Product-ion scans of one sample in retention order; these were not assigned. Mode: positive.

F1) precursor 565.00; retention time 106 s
112.051 ... 43
113.964 ... 33
118.066 ... 31
127.052 ... 50
149.024 ... 100
160.070 ... 32
160.992 ... 44
163.124 ... 40
176.094 ... 43
177.104 ... 51

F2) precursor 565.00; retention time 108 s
101.027 ... 20
112.049 ... 100
127.051 ... 25
136.060 ... 15
149.023 ... 49
155.031 ... 15
163.123 ... 14
166.984 ... 14
176.093 ... 19
230.062 ... 49

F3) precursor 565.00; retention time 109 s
77.041 ... 10
112.050 ... 100
113.963 ... 26
113.978 ... 11
127.051 ... 30
144.072 ... 10
145.963 ... 11
149.022 ... 41
166.979 ... 16
230.059 ... 35

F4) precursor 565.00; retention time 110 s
112.050 ... 66
121.030 ... 41
127.050 ... 100
140.986 ... 24
149.020 ... 41
154.981 ... 25
166.977 ... 28
184.990 ... 45
201.099 ... 23
230.058 ... 27

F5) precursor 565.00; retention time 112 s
101.025 ... 16
127.051 ... 100
130.063 ... 15
137.060 ... 16
139.978 ... 14
144.079 ... 14
149.024 ... 44
163.123 ... 16
197.998 ... 14
201.097 ... 16

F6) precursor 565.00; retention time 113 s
86.061 ... 29
107.051 ... 26
111.044 ... 32
115.053 ... 25
127.044 ... 31
127.051 ... 100
136.059 ... 32
149.022 ... 99
201.097 ... 50
223.044 ... 27

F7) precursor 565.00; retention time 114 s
112.049 ... 15
113.963 ... 22
121.028 ... 19
127.050 ... 100
144.079 ... 18
149.024 ... 48
156.079 ... 17
223.077 ... 16
241.049 ... 17
273.027 ... 18

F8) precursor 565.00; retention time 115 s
77.037 ... 23
107.071 ... 31
110.059 ... 26
127.049 ... 100
130.064 ... 32
133.100 ... 27
139.979 ... 25
149.021 ... 76
167.018 ... 25
170.978 ... 27

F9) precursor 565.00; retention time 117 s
81.070 ... 46
113.963 ... 36
127.049 ... 100
128.962 ... 33
139.980 ... 32
149.023 ... 98
157.986 ... 34
157.994 ... 37
158.097 ... 32
168.077 ... 31

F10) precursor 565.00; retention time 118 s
98.985 ... 34
107.086 ... 27
112.048 ... 30
120.082 ... 50
128.061 ... 37
136.061 ... 39
149.023 ... 100
150.026 ... 26
157.990 ... 54
159.064 ... 27

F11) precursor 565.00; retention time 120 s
81.073 ... 26
106.065 ... 26
107.084 ... 59
113.964 ... 27
120.080 ... 24
136.061 ... 51
137.062 ... 26
140.985 ... 25
149.024 ... 100
168.078 ... 25

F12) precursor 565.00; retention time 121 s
83.049 ... 40
95.085 ... 63
113.965 ... 34
127.050 ... 47
136.075 ... 47
138.058 ... 34
149.009 ... 37
149.026 ... 100
156.064 ... 44
164.089 ... 38

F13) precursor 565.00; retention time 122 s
77.039 ... 30
79.055 ... 29
95.088 ... 21
105.069 ... 22
107.086 ... 36
130.065 ... 21
136.062 ... 28
149.022 ... 100
265.016 ... 20
281.053 ... 28

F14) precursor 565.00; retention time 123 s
120.041 ... 29
126.949 ... 28
127.032 ... 28
136.062 ... 70
149.024 ... 100
149.095 ... 32
161.048 ... 32
167.073 ... 34
177.103 ... 30
223.040 ... 34

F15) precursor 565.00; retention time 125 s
91.056 ... 34
93.069 ... 26
130.065 ... 28
136.058 ... 55
137.059 ... 29
149.023 ... 100
156.078 ... 26
161.040 ... 26
185.038 ... 28
228.104 ... 32

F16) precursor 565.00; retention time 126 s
93.071 ... 29
107.088 ... 34
113.966 ... 38
124.052 ... 32
136.062 ... 51
149.022 ... 100
156.082 ... 35
182.096 ... 38
228.100 ... 79
281.056 ... 29

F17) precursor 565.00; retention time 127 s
77.040 ... 46
97.065 ... 43
136.066 ... 50
149.023 ... 100
149.031 ... 58
150.076 ... 33
156.080 ... 39
162.092 ... 47
182.985 ... 33
228.100 ... 68

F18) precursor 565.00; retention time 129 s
95.052 ... 35
105.070 ... 31
149.017 ... 29
149.024 ... 100
150.078 ... 43
154.979 ... 33
167.073 ... 28
177.094 ... 29
182.098 ... 37
228.102 ... 44

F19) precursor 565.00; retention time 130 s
109.064 ... 41
120.080 ... 41
142.976 ... 46
149.022 ... 77
150.078 ... 55
154.982 ... 46
158.974 ... 42
182.098 ... 59
200.107 ... 51
228.103 ... 100

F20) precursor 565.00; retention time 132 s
91.056 ... 25
128.963 ... 37
134.096 ... 25
145.089 ... 27
146.100 ... 29
149.025 ... 89
150.077 ... 100
152.985 ... 29
156.081 ... 26
228.103 ... 53

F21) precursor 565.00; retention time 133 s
113.961 ... 35
117.059 ... 50
120.081 ... 37
149.021 ... 70
150.075 ... 100
159.051 ... 35
182.094 ... 47
184.991 ... 38
200.109 ... 78
228.102 ... 59

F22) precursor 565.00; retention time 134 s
120.081 ... 24
129.973 ... 24
130.064 ... 22
149.022 ... 50
150.076 ... 100
150.085 ... 21
167.079 ... 26
172.989 ... 29
184.111 ... 24
228.098 ... 38

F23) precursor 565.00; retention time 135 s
107.072 ... 26
111.048 ... 28
129.971 ... 23
149.024 ... 64
150.077 ... 100
152.987 ... 25
154.981 ... 30
171.000 ... 26
191.002 ... 23
228.102 ... 59

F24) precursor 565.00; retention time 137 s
95.084 ... 31
105.069 ... 40
149.025 ... 100
150.071 ... 39
150.078 ... 69
152.997 ... 41
167.069 ... 33
182.092 ... 36
200.107 ... 48
228.100 ... 83

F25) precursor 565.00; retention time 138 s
93.070 ... 17
107.069 ... 19
149.023 ... 100
150.076 ... 69
152.989 ... 17
168.995 ... 19
175.017 ... 21
184.110 ... 19
200.107 ... 44
228.098 ... 28

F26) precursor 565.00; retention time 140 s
81.070 ... 68
91.055 ... 54
105.070 ... 39
149.025 ... 100
150.078 ... 61
152.986 ... 48
166.979 ... 42
170.004 ... 42
213.990 ... 40
228.102 ... 43

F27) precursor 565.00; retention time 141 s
95.085 ... 58
109.063 ... 47
126.981 ... 63
138.984 ... 59
148.079 ... 46
149.025 ... 100
150.076 ... 52
154.981 ... 75
155.003 ... 42
269.019 ... 43

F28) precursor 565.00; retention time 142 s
95.085 ... 21
105.069 ... 24
115.055 ... 32
137.060 ... 42
145.101 ... 27
149.023 ... 100
150.078 ... 50
155.988 ... 22
169.098 ... 24
172.990 ... 48

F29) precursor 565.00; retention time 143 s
71.050 ... 30
90.947 ... 30
91.054 ... 33
95.049 ... 36
109.100 ... 27
121.066 ... 32
138.989 ... 27
148.075 ... 26
149.024 ... 100
169.093 ... 39

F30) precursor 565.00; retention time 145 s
72.940 ... 39
78.998 ... 31
91.052 ... 36
105.073 ... 32
113.965 ... 56
122.060 ... 42
141.016 ... 32
146.092 ... 32
149.025 ... 100
228.100 ... 36

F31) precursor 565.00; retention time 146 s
77.038 ... 46
79.053 ... 25
126.979 ... 25
133.042 ... 30
133.096 ... 33
143.988 ... 25
146.095 ... 28
149.024 ... 100
155.003 ... 57
169.095 ... 43

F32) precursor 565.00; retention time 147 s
77.038 ... 28
95.086 ... 25
96.961 ... 23
109.101 ... 32
113.965 ... 20
125.975 ... 23
129.060 ... 22
139.074 ... 35
149.025 ... 100
175.025 ... 22

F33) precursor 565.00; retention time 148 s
91.056 ... 30
113.966 ... 28
120.080 ... 28
126.982 ... 31
128.966 ... 29
141.996 ... 27
143.028 ... 35
149.025 ... 100
169.098 ... 36
225.025 ... 34

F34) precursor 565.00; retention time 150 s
93.072 ... 19
120.082 ... 27
134.099 ... 18
141.090 ... 22
143.072 ... 21
143.985 ... 24
149.023 ... 100
149.095 ... 18
180.024 ... 19
225.109 ... 23

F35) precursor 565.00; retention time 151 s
93.070 ... 24
95.049 ... 34
99.044 ... 24
136.077 ... 38
139.071 ... 25
142.983 ... 25
143.071 ... 37
144.081 ... 28
149.024 ... 100
169.095 ... 68

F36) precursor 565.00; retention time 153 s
79.057 ... 37
107.073 ... 33
120.082 ... 48
130.066 ... 46
132.084 ... 34
134.101 ... 33
139.071 ... 51
149.024 ... 100
151.992 ... 54
169.101 ... 33

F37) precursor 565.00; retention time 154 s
91.052 ... 37
105.069 ... 39
107.075 ... 41
122.073 ... 39
130.067 ... 28
135.090 ... 28
139.069 ... 33
149.024 ... 100
169.095 ... 75
241.027 ... 42

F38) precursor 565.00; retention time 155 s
97.967 ... 22
107.073 ... 23
118.069 ... 23
121.103 ... 23
123.081 ... 25
148.096 ... 22
149.022 ... 100
169.095 ... 41
216.795 ... 27
224.994 ... 23

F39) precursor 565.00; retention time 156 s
81.044 ... 29
93.069 ... 27
95.084 ... 32
101.024 ... 33
123.079 ... 26
134.099 ... 45
143.071 ... 36
149.023 ... 100
181.069 ... 28
225.032 ... 50

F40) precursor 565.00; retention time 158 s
77.038 ... 35
100.078 ... 33
110.059 ... 32
113.963 ... 36
121.027 ... 34
134.095 ... 42
143.070 ... 62
149.024 ... 100
154.981 ... 32
201.047 ... 35

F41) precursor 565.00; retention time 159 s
77.039 ... 30
79.054 ... 32
81.070 ... 34
97.062 ... 32
126.982 ... 27
142.979 ... 36
147.090 ... 34
149.022 ... 100
156.009 ... 47
169.098 ... 30

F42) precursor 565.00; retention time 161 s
101.025 ... 21
133.100 ... 33
143.071 ... 28
149.024 ... 100
161.096 ... 24
165.101 ... 21
167.080 ... 22
172.004 ... 27
192.998 ... 26
281.044 ... 21

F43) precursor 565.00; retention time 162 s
91.054 ... 45
95.050 ... 27
100.075 ... 21
105.072 ... 20
109.068 ... 21
132.080 ... 27
149.025 ... 100
169.094 ... 22
248.989 ... 20
281.051 ... 24

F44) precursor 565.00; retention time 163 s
100.077 ... 100
109.104 ... 56
137.059 ... 94
142.980 ... 55
146.099 ... 58
149.024 ... 88
153.999 ... 58
156.014 ... 94
177.103 ... 73
207.032 ... 82

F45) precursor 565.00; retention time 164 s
81.070 ... 44
101.024 ... 50
105.072 ... 45
108.055 ... 48
134.098 ... 64
138.960 ... 48
143.073 ... 47
149.023 ... 100
153.993 ... 65
266.995 ... 50

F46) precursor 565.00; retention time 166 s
77.038 ... 28
95.049 ... 37
95.085 ... 41
100.077 ... 52
121.100 ... 31
124.990 ... 28
149.021 ... 100
153.993 ... 30
172.006 ... 54
177.111 ... 30

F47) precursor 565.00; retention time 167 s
81.070 ... 42
95.048 ... 50
100.076 ... 58
119.084 ... 46
131.061 ... 40
132.081 ... 43
137.060 ... 38
149.022 ... 100
152.059 ... 46
225.037 ... 33

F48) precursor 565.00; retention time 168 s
77.039 ... 28
91.054 ... 42
93.070 ... 34
100.076 ... 64
109.064 ... 34
115.053 ... 28
134.060 ... 37
134.094 ... 33
149.023 ... 100
155.002 ... 33

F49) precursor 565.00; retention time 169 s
77.040 ... 50
91.056 ... 67
100.076 ... 48
101.026 ... 52
109.100 ... 51
119.083 ... 47
149.021 ... 100
177.104 ... 46
181.073 ... 78
196.987 ... 50

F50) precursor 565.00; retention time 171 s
81.069 ... 34
100.074 ... 27
105.069 ... 30
109.103 ... 28
113.965 ... 26
141.006 ... 31
149.023 ... 100
165.077 ... 26
170.093 ... 26
181.073 ... 29

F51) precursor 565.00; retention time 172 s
97.064 ... 68
106.067 ... 51
107.088 ... 45
113.964 ... 50
120.084 ... 48
134.060 ... 46
136.061 ... 61
137.065 ... 69
149.025 ... 100
149.032 ... 46

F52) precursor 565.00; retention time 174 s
121.086 ... 39
133.098 ... 63
144.078 ... 46
149.021 ... 76
149.027 ... 100
160.080 ... 49
164.995 ... 45
172.005 ... 35
223.041 ... 45
234.993 ... 39

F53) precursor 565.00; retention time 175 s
69.073 ... 32
77.037 ... 31
91.054 ... 33
107.050 ... 28
134.059 ... 30
138.964 ... 25
149.024 ... 100
201.048 ... 29
223.034 ... 30
234.990 ... 49

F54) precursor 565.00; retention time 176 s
81.070 ... 31
93.051 ... 26
101.026 ... 32
115.056 ... 23
126.978 ... 24
149.025 ... 100
165.103 ... 26
234.992 ... 59
253.008 ... 32
306.922 ... 25

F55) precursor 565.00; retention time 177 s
79.056 ... 43
81.068 ... 61
91.053 ... 40
113.962 ... 41
120.079 ... 66
130.066 ... 43
149.020 ... 52
149.027 ... 58
168.998 ... 42
181.073 ... 100

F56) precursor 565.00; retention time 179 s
105.068 ... 23
107.085 ... 20
126.984 ... 22
131.057 ... 20
134.093 ... 20
149.023 ... 100
152.057 ... 28
193.096 ... 19
201.036 ... 22
212.988 ... 20

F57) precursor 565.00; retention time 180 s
95.050 ... 45
105.072 ... 53
120.082 ... 31
123.119 ... 46
126.983 ... 27
144.084 ... 46
147.118 ... 29
149.024 ... 100
212.984 ... 30
239.038 ... 34

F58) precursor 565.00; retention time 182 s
81.071 ... 31
93.057 ... 30
95.085 ... 28
113.963 ... 37
132.079 ... 35
144.081 ... 39
144.994 ... 28
149.022 ... 100
162.092 ... 30
212.982 ... 34

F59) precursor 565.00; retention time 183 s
69.069 ... 47
95.086 ... 43
101.026 ... 37
105.069 ... 45
120.079 ... 57
126.984 ... 35
132.083 ... 36
149.021 ... 100
165.101 ... 37
222.997 ... 37

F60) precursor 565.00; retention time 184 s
81.071 ... 33
91.056 ... 52
93.071 ... 36
106.064 ... 45
109.102 ... 31
126.983 ... 32
149.024 ... 100
167.999 ... 30
207.039 ... 30
212.987 ... 30

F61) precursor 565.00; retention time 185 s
77.039 ... 41
91.056 ... 37
110.060 ... 41
117.060 ... 39
121.064 ... 37
131.058 ... 43
139.992 ... 44
149.023 ... 100
212.986 ... 59
265.022 ... 45

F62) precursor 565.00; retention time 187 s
81.069 ... 51
107.073 ... 71
127.075 ... 60
132.078 ... 50
134.098 ... 91
149.025 ... 100
153.015 ... 51
168.997 ... 75
223.007 ... 66
265.067 ... 57

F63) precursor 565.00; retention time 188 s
91.054 ... 28
95.086 ... 26
106.066 ... 32
117.070 ... 30
123.043 ... 28
126.983 ... 31
134.095 ... 28
149.023 ... 100
165.101 ... 44
212.984 ... 53

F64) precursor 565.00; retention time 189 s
105.073 ... 51
106.064 ... 66
120.080 ... 84
126.986 ... 62
144.083 ... 58
149.029 ... 100
165.107 ... 53
168.995 ... 50
172.075 ... 57
212.990 ... 67

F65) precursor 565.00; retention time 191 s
81.069 ... 38
97.969 ... 39
106.066 ... 46
118.068 ... 42
126.983 ... 77
149.024 ... 100
162.096 ... 46
165.102 ... 47
195.116 ... 41
212.983 ... 51

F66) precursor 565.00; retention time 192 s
93.070 ... 27
105.070 ... 28
107.072 ... 31
115.055 ... 24
126.985 ... 40
144.081 ... 35
149.024 ... 100
165.100 ... 47
168.994 ... 33
187.001 ... 24

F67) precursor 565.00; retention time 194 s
93.057 ... 38
126.982 ... 59
130.977 ... 61
133.984 ... 40
138.064 ... 42
139.123 ... 56
149.024 ... 100
165.102 ... 63
167.113 ... 39
193.098 ... 56

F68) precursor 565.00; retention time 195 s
91.056 ... 39
93.070 ... 39
101.023 ... 65
106.064 ... 48
107.074 ... 39
132.080 ... 76
136.063 ... 39
138.067 ... 42
149.023 ... 100
281.051 ... 37

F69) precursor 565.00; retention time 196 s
81.070 ... 74
97.065 ... 65
106.065 ... 75
109.101 ... 57
130.978 ... 100
136.063 ... 63
142.979 ... 72
146.098 ... 60
149.019 ... 76
195.112 ... 59

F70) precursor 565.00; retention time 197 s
91.055 ... 33
106.067 ... 33
119.084 ... 35
120.082 ... 31
128.060 ... 32
130.979 ... 35
149.024 ... 100
150.076 ... 39
160.114 ... 40
162.092 ... 34

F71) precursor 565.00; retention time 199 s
90.948 ... 65
91.055 ... 100
130.979 ... 61
133.085 ... 61
136.061 ... 96
137.099 ... 55
142.065 ... 80
145.094 ... 56
149.023 ... 84
162.092 ... 63

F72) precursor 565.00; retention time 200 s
79.054 ... 41
81.071 ... 28
120.080 ... 32
130.979 ... 30
132.077 ... 30
136.061 ... 42
146.096 ... 30
149.023 ... 100
150.078 ... 32
225.035 ... 28

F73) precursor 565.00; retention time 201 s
77.038 ... 29
107.074 ... 33
120.083 ... 31
130.979 ... 35
132.081 ... 41
136.062 ... 33
144.080 ... 29
149.023 ... 100
150.078 ... 45
225.032 ... 29

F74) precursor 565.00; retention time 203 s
91.054 ... 62
105.068 ... 46
106.065 ... 50
120.081 ... 70
134.095 ... 65
136.061 ... 90
138.984 ... 46
146.097 ... 70
149.021 ... 100
184.990 ... 46

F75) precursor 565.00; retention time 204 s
79.056 ... 79
93.070 ... 68
124.051 ... 78
130.979 ... 100
132.079 ... 75
134.096 ... 83
136.062 ... 65
149.023 ... 93
170.099 ... 66
195.009 ... 64

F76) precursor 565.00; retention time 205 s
107.074 ... 71
124.051 ... 75
130.980 ... 100
138.985 ... 90
146.097 ... 71
149.023 ... 93
155.987 ... 94
182.975 ... 64
187.004 ... 87
189.034 ... 71

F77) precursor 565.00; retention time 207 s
105.069 ... 48
120.083 ... 58
130.978 ... 54
136.061 ... 66
138.983 ... 95
146.096 ... 57
149.024 ... 57
154.979 ... 52
155.985 ... 87
156.994 ... 100

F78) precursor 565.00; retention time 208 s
107.074 ... 50
124.051 ... 100
130.979 ... 90
138.985 ... 65
146.098 ... 69
149.021 ... 85
155.984 ... 67
156.994 ... 95
189.023 ... 45
193.080 ... 51

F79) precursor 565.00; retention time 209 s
98.061 ... 57
106.066 ... 68
124.050 ... 95
130.978 ... 100
138.983 ... 98
146.096 ... 59
155.986 ... 80
156.994 ... 74
185.012 ... 66
193.081 ... 54

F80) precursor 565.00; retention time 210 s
98.060 ... 60
107.073 ... 54
120.080 ... 83
124.051 ... 89
130.980 ... 100
149.024 ... 54
155.986 ... 91
156.994 ... 80
181.072 ... 60
237.074 ... 53

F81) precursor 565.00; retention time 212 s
120.080 ... 81
124.050 ... 68
130.980 ... 84
138.983 ... 87
149.023 ... 68
154.978 ... 61
156.994 ... 100
167.003 ... 63
181.072 ... 79
255.082 ... 61

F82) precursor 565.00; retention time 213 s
98.061 ... 69
107.072 ... 58
120.083 ... 79
124.051 ... 56
134.097 ... 54
138.985 ... 100
149.025 ... 68
154.980 ... 52
156.995 ... 82
181.071 ... 58

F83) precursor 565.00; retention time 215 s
107.074 ... 65
120.081 ... 70
124.051 ... 43
132.082 ... 45
136.064 ... 40
138.986 ... 54
149.024 ... 40
154.980 ... 35
155.988 ... 48
164.095 ... 100

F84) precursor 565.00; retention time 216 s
106.067 ... 10
107.073 ... 21
120.043 ... 8
120.082 ... 15
136.061 ... 11
138.986 ... 8
149.023 ... 8
164.095 ... 100
165.098 ... 11
180.995 ... 8

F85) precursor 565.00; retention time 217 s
106.066 ... 5
107.073 ... 17
120.044 ... 7
120.081 ... 12
136.062 ... 5
149.023 ... 6
164.094 ... 100
165.096 ... 18
166.979 ... 5
249.158 ... 9

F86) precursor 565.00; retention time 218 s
107.074 ... 22
109.065 ... 8
120.081 ... 27
146.097 ... 10
149.026 ... 9
164.095 ... 100
166.981 ... 9
168.997 ... 8
184.991 ... 9
249.158 ... 14

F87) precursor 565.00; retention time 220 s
91.055 ... 33
105.071 ... 33
107.074 ... 43
114.093 ... 26
118.066 ... 28
120.081 ... 60
132.080 ... 29
164.093 ... 100
166.980 ... 30
249.155 ... 45

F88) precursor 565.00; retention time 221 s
91.056 ... 35
95.086 ... 44
107.073 ... 33
109.065 ... 41
120.081 ... 100
132.080 ... 39
144.082 ... 37
146.097 ... 47
149.024 ... 51
164.094 ... 45

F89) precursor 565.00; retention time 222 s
105.071 ... 77
106.065 ... 100
107.074 ... 53
120.081 ... 82
130.981 ... 53
136.063 ... 58
148.076 ... 55
149.024 ... 63
158.096 ... 56
164.093 ... 58

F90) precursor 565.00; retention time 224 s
91.056 ... 86
106.066 ... 79
109.065 ... 75
120.082 ... 85
132.079 ... 76
134.096 ... 67
136.063 ... 65
146.058 ... 58
149.022 ... 100
162.093 ... 62

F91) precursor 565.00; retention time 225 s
91.055 ... 54
95.049 ... 51
120.081 ... 74
131.075 ... 49
132.082 ... 86
144.081 ... 60
146.064 ... 50
149.023 ... 60
186.130 ... 53
204.139 ... 100

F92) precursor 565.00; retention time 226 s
91.055 ... 84
105.071 ... 49
120.081 ... 90
130.066 ... 79
132.080 ... 66
133.089 ... 49
146.060 ... 100
149.025 ... 86
186.128 ... 86
204.138 ... 75

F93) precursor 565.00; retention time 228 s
91.055 ... 44
106.066 ... 50
107.073 ... 49
109.065 ... 47
120.080 ... 100
132.081 ... 40
144.080 ... 45
146.061 ... 59
149.023 ... 44
162.090 ... 39

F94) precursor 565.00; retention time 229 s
91.055 ... 61
95.050 ... 68
106.065 ... 59
109.064 ... 57
120.081 ... 100
134.094 ... 58
146.096 ... 74
149.025 ... 76
158.096 ... 59
225.026 ... 57

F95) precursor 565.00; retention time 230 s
91.054 ... 47
93.070 ... 54
95.085 ... 62
106.065 ... 76
120.081 ... 100
130.065 ... 60
131.072 ... 50
136.062 ... 57
146.095 ... 87
149.025 ... 51

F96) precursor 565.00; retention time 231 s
93.059 ... 57
106.065 ... 92
107.049 ... 50
107.073 ... 53
118.064 ... 44
120.081 ... 100
131.083 ... 41
136.061 ... 61
144.081 ... 47
250.181 ... 65

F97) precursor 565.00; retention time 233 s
91.054 ... 62
93.057 ... 57
93.070 ... 61
106.066 ... 56
107.073 ... 75
111.043 ... 50
120.081 ... 74
132.080 ... 100
136.065 ... 52
146.097 ... 54

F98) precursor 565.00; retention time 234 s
91.054 ... 49
93.069 ... 48
106.065 ... 52
107.072 ... 92
120.080 ... 100
132.078 ... 84
136.061 ... 63
144.081 ... 52
149.021 ... 49
300.083 ... 48

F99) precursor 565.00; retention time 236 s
91.055 ... 71
93.058 ... 63
105.071 ... 60
106.066 ... 72
107.073 ... 100
120.082 ... 87
132.081 ... 62
136.077 ... 61
146.098 ... 67
149.025 ... 76

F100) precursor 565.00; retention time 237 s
91.055 ... 56
93.058 ... 51
105.070 ... 56
107.051 ... 51
107.073 ... 67
120.081 ... 100
136.062 ... 56
136.076 ... 48
146.098 ... 60
190.124 ... 69

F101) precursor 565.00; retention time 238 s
91.054 ... 49
107.074 ... 52
120.079 ... 43
134.096 ... 43
136.075 ... 47
162.092 ... 38
190.124 ... 100
198.112 ... 53
240.032 ... 43
305.159 ... 38

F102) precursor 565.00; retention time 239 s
88.076 ... 41
91.054 ... 48
105.071 ... 30
114.090 ... 42
120.082 ... 34
190.124 ... 48
198.113 ... 73
240.034 ... 100
270.043 ... 35
305.157 ... 51

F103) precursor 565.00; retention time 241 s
88.077 ... 33
114.091 ... 45
120.080 ... 35
136.062 ... 30
136.077 ... 29
146.097 ... 32
198.113 ... 100
240.033 ... 85
270.041 ... 34
305.159 ... 52

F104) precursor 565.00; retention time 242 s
88.077 ... 51
91.054 ... 47
107.074 ... 51
114.092 ... 54
198.112 ... 97
225.019 ... 39
227.001 ... 39
240.032 ... 100
270.044 ... 51
305.156 ... 64

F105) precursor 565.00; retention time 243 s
107.074 ... 64
114.092 ... 42
120.082 ... 54
132.081 ... 42
146.097 ... 69
147.105 ... 100
198.114 ... 42
220.136 ... 65
225.022 ... 47
227.002 ... 53

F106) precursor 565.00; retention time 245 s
91.055 ... 40
107.074 ... 89
110.072 ... 45
120.082 ... 100
136.062 ... 41
138.067 ... 86
146.098 ... 69
147.104 ... 69
160.113 ... 42
195.088 ... 83

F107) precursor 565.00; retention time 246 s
83.061 ... 16
107.073 ... 23
110.072 ... 41
120.081 ... 20
123.043 ... 21
134.098 ... 9
138.067 ... 100
139.070 ... 10
146.096 ... 9
195.088 ... 52

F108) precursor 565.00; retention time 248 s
69.045 ... 9
83.060 ... 19
107.073 ... 17
110.071 ... 43
120.080 ... 15
123.042 ... 23
134.096 ... 8
138.066 ... 100
139.069 ... 8
195.087 ... 42

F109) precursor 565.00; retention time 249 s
69.045 ... 10
83.061 ... 19
107.073 ... 16
109.040 ... 9
110.072 ... 42
120.080 ... 9
123.043 ... 22
138.066 ... 100
139.069 ... 9
195.088 ... 44

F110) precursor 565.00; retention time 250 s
69.045 ... 8
83.061 ... 18
107.073 ... 8
109.040 ... 8
110.071 ... 43
120.081 ... 6
123.042 ... 23
138.066 ... 100
139.068 ... 10
195.087 ... 50

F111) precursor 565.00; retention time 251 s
69.045 ... 9
83.060 ... 20
86.060 ... 11
107.073 ... 9
110.071 ... 44
120.080 ... 13
123.043 ... 24
136.060 ... 9
138.066 ... 100
195.087 ... 84

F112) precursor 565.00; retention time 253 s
110.071 ... 44
136.061 ... 30
138.066 ... 94
147.055 ... 36
159.066 ... 35
176.094 ... 88
195.087 ... 85
206.104 ... 35
270.075 ... 46
349.183 ... 100

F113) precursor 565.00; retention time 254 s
89.060 ... 14
130.159 ... 17
136.061 ... 22
147.055 ... 16
159.066 ... 36
176.093 ... 100
206.103 ... 37
240.065 ... 14
270.075 ... 47
349.182 ... 46

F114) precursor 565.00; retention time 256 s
119.074 ... 26
136.062 ... 27
146.096 ... 25
147.103 ... 41
159.067 ... 27
176.093 ... 100
188.145 ... 34
206.103 ... 33
270.075 ... 44
349.182 ... 93

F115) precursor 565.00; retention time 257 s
119.073 ... 34
120.081 ... 43
134.095 ... 28
136.061 ... 41
138.065 ... 41
146.095 ... 28
176.092 ... 42
188.144 ... 37
195.086 ... 30
349.183 ... 100

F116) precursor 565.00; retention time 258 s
91.054 ... 59
105.068 ... 54
107.073 ... 69
120.080 ... 100
132.081 ... 50
134.096 ... 60
136.061 ... 59
138.066 ... 64
146.095 ... 52
349.183 ... 65

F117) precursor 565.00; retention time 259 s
91.054 ... 50
93.070 ... 55
107.072 ... 68
120.080 ... 94
123.081 ... 60
132.080 ... 61
136.061 ... 100
138.066 ... 49
158.098 ... 51
195.086 ... 77

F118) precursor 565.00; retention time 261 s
91.054 ... 74
95.049 ... 60
107.071 ... 76
119.086 ... 52
120.080 ... 100
123.081 ... 52
132.080 ... 66
134.096 ... 59
136.060 ... 98
146.095 ... 50

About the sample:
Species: Actinobacteria
Acquired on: Xevo G2 Q-Tof
Study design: Marine actinobacteria isolate A07A1 was obtained from marine biota and examined for antibiofilm activity.
Sample: method: Xevo G2 Q-Tof
Data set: A07A1 Actinobacteria as Antibiofilm
MassIVE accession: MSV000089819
